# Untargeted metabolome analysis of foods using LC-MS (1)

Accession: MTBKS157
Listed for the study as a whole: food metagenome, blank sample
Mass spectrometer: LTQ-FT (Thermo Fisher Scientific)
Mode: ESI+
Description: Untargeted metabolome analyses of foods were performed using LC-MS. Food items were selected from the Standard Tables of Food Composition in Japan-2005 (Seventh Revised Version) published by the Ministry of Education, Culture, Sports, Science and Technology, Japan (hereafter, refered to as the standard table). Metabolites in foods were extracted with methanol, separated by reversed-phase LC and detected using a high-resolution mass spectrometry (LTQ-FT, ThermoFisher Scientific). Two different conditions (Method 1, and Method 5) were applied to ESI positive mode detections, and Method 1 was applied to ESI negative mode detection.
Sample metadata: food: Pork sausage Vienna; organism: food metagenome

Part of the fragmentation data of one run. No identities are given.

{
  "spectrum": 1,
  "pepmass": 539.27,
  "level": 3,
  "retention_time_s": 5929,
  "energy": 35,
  "peak_list": [[156.9732,2],[166.0265,3],[187.0396,9],[188.1262,6],[192.0938,2],[223.3094,2],[278.1221,3],[336.2318,11],[337.2799,8],[363.2060,3],[364.1915,4],[365.2493,3],[372.2346,3],[384.2378,2],[388.4083,2],[396.3928,2],[397.4009,2],[398.3025,4],[425.4080,10],[426.3380,25],[428.3004,3],[435.2637,3],[436.2111,8],[453.1533,35],[454.2217,100],[510.4088,18],[511.2707,43],[521.4707,3]]
}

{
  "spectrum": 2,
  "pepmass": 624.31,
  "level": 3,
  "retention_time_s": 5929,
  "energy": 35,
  "peak_list": [[187.0792,3],[236.0971,3],[363.3215,2],[426.3069,1],[436.1225,1],[454.0630,10],[538.1679,34],[539.3339,100]]
}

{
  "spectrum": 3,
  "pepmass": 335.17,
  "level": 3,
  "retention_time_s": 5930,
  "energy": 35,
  "peak_list": [[85.6928,100],[122.6205,38]]
}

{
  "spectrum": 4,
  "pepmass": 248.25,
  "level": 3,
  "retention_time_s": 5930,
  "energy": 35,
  "peak_list": [[83.9056,82],[85.7083,38],[111.9612,31],[121.0208,15],[128.2196,6],[135.1449,100],[150.1755,82],[154.0936,8],[163.0211,89],[168.0728,10]]
}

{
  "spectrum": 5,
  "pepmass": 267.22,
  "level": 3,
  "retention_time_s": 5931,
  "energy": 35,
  "peak_list": [[208.9947,42],[211.1147,100],[221.3644,9],[225.0326,17],[237.1265,84],[239.1497,29],[261.3088,8]]
}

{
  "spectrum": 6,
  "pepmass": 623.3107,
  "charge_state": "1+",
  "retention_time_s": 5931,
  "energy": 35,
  "peak_list": [[251.2270,1],[390.2634,3],[425.2796,2],[453.1420,10],[454.2795,2],[475.3161,3],[510.2810,3],[511.2923,2],[538.2640,100],[539.2601,37]]
}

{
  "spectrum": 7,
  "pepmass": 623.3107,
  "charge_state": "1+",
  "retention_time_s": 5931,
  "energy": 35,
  "peak_list": [[390.0707,1],[391.2484,2],[426.2330,1],[453.0949,3],[454.1326,8],[455.1677,2],[476.3270,3],[511.2972,3],[538.2407,15],[539.2687,100],[540.2691,21]]
}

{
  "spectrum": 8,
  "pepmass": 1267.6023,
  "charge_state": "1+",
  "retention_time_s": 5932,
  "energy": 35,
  "peak_list": [[478.4985,3],[645.4557,100],[646.5914,1],[798.7432,2],[852.6438,4],[999.2485,3],[1129.4521,4],[1181.2966,2],[1182.1970,7],[1230.5829,5],[1234.9724,2],[1247.3340,5]]
}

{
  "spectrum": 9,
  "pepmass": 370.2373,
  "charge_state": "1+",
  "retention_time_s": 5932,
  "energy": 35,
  "peak_list": [[111.9201,7],[135.0209,85],[145.1825,9],[161.0444,20],[167.9019,8],[175.1735,49],[187.1510,11],[189.1183,17],[208.2553,7],[215.1104,6],[222.2302,6],[225.1108,9],[227.2147,8],[237.0906,22],[239.1131,6],[243.1276,8],[248.2406,100],[251.2870,8],[255.2992,6],[257.1881,6],[265.0300,6],[267.1930,74],[274.1375,31],[285.1639,71],[288.2850,19],[340.2870,16],[342.3158,8],[352.2065,31]]
}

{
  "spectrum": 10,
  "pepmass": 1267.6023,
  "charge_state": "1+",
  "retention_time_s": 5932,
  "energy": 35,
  "peak_list": [[645.3899,100],[646.5004,2]]
}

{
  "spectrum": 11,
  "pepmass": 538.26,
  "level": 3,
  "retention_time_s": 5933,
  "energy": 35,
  "peak_list": [[157.0989,3],[187.0892,14],[227.0006,1],[237.1952,2],[251.0686,2],[267.1171,1],[275.2571,1],[279.1344,1],[281.0711,1],[305.1622,4],[331.0667,3],[336.2680,15],[362.2426,4],[364.0997,2],[371.1227,1],[390.2637,1],[395.1017,1],[397.2455,5],[409.2579,1],[416.1579,1],[425.2114,30],[427.2487,1],[435.2334,5],[453.2090,100],[454.2516,2],[494.3398,2],[510.3235,51],[520.3867,2]]
}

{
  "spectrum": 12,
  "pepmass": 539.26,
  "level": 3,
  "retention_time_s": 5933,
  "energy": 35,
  "peak_list": [[187.0752,16],[188.0731,5],[201.0517,2],[267.1063,2],[277.1215,3],[305.4274,3],[336.2928,14],[337.2671,11],[362.3385,4],[363.2388,5],[364.3054,4],[365.0947,2],[369.2379,2],[371.1354,5],[374.4680,2],[396.9886,6],[398.4001,5],[407.2021,2],[425.1373,33],[426.2779,34],[435.1639,7],[436.3171,12],[453.1746,83],[454.2034,100],[510.3258,41],[511.3456,52],[520.4029,5],[521.3557,3]]
}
